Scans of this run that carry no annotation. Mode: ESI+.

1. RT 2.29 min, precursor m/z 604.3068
<pre>
> 136.0764 28
> 169.1347 62
> 197.1298 56
> 227.1038 83
> 233.1313 59
> 261.1250 100
> 326.1730 93
> 360.1919 37
> 441.2354 21
> 489.2356 48
</pre>

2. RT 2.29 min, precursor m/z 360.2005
<pre>
> 70.0688 13
> 104.0543 9
> 120.0848 6
> 181.0961 6
> 183.1474 9
> 213.1268 6
> 217.1364 9
> 229.1568 100
> 230.1641 13
> 263.1398 14
</pre>

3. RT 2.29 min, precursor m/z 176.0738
<pre>
> 92.0619 9
> 93.0543 8
> 116.0488 16
> 116.1518 7
> 121.0522 8
> 129.0484 9
> 130.0684 29
> 158.0580 25
> 159.0690 100
> 160.0744 16
</pre>

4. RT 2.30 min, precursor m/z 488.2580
<pre>
> 70.0653 18
> 120.0834 20
> 147.0747 32
> 183.1497 20
> 197.1286 17
> 217.1351 92
> 218.1373 16
> 244.1308 100
> 245.1272 62
> 341.1832 72
</pre>

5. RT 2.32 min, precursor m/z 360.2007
<pre>
> 70.0672 16
> 86.0965 4
> 104.0552 8
> 181.0959 5
> 183.1515 7
> 201.1090 3
> 229.1559 100
> 230.1558 12
</pre>

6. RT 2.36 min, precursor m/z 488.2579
<pre>
> 120.0836 21
> 147.0747 14
> 183.1494 27
> 211.1438 32
> 217.1348 47
> 233.1295 42
> 244.1319 100
> 245.1298 38
> 261.1231 20
> 341.1832 40
</pre>

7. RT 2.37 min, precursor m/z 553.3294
<pre>
> 183.1501 37
> 211.1466 25
> 212.1078 35
> 213.1163 20
> 229.1571 96
> 244.1272 100
> 245.1159 35
> 325.1835 19
> 326.2039 20
> 440.2423 38
</pre>

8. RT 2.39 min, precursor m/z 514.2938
<pre>
> 127.0862 7
> 159.0778 10
> 187.0738 13
> 213.1264 6
> 215.1411 9
> 227.0968 5
> 229.1551 100
> 230.1580 14
> 258.1485 6
> 284.1226 8
</pre>

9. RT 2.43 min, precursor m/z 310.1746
<pre>
> 70.0660 21
> 84.0834 21
> 104.0531 23
> 120.0819 25
> 130.0879 18
> 147.1148 26
> 217.1357 28
> 226.1560 16
> 244.1671 100
> 245.1650 17
</pre>

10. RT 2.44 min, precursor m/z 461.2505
<pre>
> 70.0666 30
> 157.0985 34
> 169.1343 20
> 197.1337 10
> 205.0996 26
> 229.1548 100
> 230.1550 13
> 263.1408 56
> 264.1383 17
> 360.1888 26
</pre>

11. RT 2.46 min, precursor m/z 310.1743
<pre>
> 70.0664 63
> 84.0817 33
> 104.0522 29
> 120.0824 38
> 130.0937 22
> 147.1144 44
> 217.1327 38
> 244.1662 100
> 245.1652 38
> 300.1641 28
</pre>

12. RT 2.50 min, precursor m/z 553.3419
<pre>
> 183.1503 13
> 211.1438 23
> 212.1046 68
> 229.1572 100
> 230.1579 20
> 309.1447 24
> 325.1895 26
> 326.1784 14
> 343.1975 13
> 440.2514 23
</pre>

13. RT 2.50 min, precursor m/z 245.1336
<pre>
> 70.0646 16
> 98.0592 26
> 103.0561 9
> 120.0830 56
> 132.0840 16
> 154.0762 100
> 155.0788 20
> 159.0682 9
> 172.1128 33
> 217.1315 38
</pre>

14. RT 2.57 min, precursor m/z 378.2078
<pre>
> 70.0661 46
> 86.0941 34
> 157.0604 50
> 167.0822 81
> 175.0731 26
> 184.1118 39
> 195.0710 28
> 203.0666 26
> 212.1032 80
> 229.1558 100
</pre>

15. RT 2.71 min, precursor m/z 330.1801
<pre>
> 70.0618 21
> 120.0821 28
> 141.1056 94
> 152.0920 63
> 169.0980 100
> 199.1121 36
> 217.1351 61
> 245.1379 30
> 270.1643 29
> 298.1582 46
</pre>

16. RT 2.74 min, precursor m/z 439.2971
<pre>
> 70.0694 10
> 86.0965 10
> 116.0716 10
> 183.1495 100
> 211.1447 68
> 212.1469 10
> 229.1557 37
> 326.2060 39
> 327.2106 10
> 394.1898 11
</pre>

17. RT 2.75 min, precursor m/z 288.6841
<pre>
> 83.0616 6
> 110.0719 100
> 116.0773 16
> 145.0467 7
> 178.1356 53
> 183.1540 7
> 223.1584 42
> 234.1129 6
> 247.0994 9
> 251.1487 17
</pre>

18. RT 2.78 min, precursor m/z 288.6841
<pre>
> 86.0978 14
> 110.0736 100
> 116.0699 34
> 162.1017 10
> 178.1322 89
> 179.1359 9
> 181.1152 17
> 223.1536 67
> 224.1461 10
> 251.1549 23
</pre>

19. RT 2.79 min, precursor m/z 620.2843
<pre>
> 183.1453 15
> 217.1359 100
> 218.1431 13
> 229.1519 17
> 233.1003 15
> 245.1305 43
> 261.1003 31
> 360.1940 37
> 482.1796 11
> 508.2338 11
</pre>

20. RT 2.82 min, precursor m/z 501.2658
<pre>
> 155.0795 26
> 183.1512 33
> 184.0762 34
> 213.0870 33
> 229.0969 27
> 230.1119 100
> 233.1304 26
> 245.1305 30
> 252.1357 23
> 337.2229 27
</pre>

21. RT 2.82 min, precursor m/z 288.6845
<pre>
> 70.0640 13
> 86.0978 19
> 110.0720 100
> 111.0769 12
> 116.0733 34
> 161.1033 14
> 178.1342 88
> 206.1284 20
> 223.1557 64
> 251.1467 26
</pre>

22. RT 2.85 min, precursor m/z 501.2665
<pre>
> 155.0834 22
> 183.1493 30
> 213.0847 18
> 217.1324 27
> 230.1141 100
> 231.1121 17
> 233.1300 19
> 301.1949 13
> 337.2263 23
> 390.1703 13
</pre>

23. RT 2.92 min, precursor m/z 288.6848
<pre>
> 70.0653 13
> 86.0955 7
> 95.0596 7
> 110.0716 100
> 116.0712 19
> 178.1348 70
> 179.1405 9
> 223.1554 43
> 224.1599 11
> 251.1537 7
</pre>

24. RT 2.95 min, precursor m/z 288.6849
<pre>
> 83.0616 9
> 95.0617 12
> 110.0727 100
> 111.0745 9
> 116.0726 10
> 178.1347 50
> 179.1321 17
> 206.1285 10
> 223.1555 45
> 251.1503 21
</pre>

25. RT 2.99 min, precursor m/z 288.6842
<pre>
> 93.0483 6
> 95.0607 17
> 110.0721 100
> 116.0726 12
> 178.1330 63
> 206.1289 5
> 223.1561 36
> 224.1659 7
> 233.1444 5
> 251.1502 16
</pre>

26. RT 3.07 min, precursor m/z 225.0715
<pre>
> 142.0607 5
> 152.0479 5
> 179.0592 100
> 180.0646 16
> 181.0709 10
> 184.0694 5
> 196.0880 9
> 197.0665 13
> 207.0563 32
> 208.0574 6
</pre>

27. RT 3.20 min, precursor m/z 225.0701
<pre>
> 120.0407 7
> 152.0457 5
> 170.0609 8
> 179.0615 100
> 180.0683 14
> 181.0983 6
> 197.0833 5
> 207.0574 37
> 208.0539 7
> 209.1256 7
</pre>

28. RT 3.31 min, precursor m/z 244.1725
<pre>
> 129.0625 5
> 130.0637 5
> 159.0690 34
> 160.0760 4
> 168.0853 5
> 172.0746 11
> 184.0803 10
> 185.0869 5
> 186.0898 5
> 244.1703 100
</pre>

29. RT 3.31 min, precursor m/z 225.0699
<pre>
> 130.0564 6
> 152.0534 13
> 170.0689 5
> 174.9832 6
> 179.0598 100
> 180.0629 15
> 195.1089 6
> 207.0566 20
> 208.0603 7
> 225.0726 7
</pre>

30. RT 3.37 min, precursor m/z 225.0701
<pre>
> 152.0489 7
> 170.0580 3
> 179.0618 100
> 180.0641 14
> 197.0714 5
> 207.0546 19
> 208.0598 6
> 225.0667 11
</pre>

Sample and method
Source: Pseudomonas aeruginosa
MS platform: microTOF LC
Extract: ethyl acetate/methanol
Strain: PA14
Genotype: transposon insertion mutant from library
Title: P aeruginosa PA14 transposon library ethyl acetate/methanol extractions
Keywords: proteomics
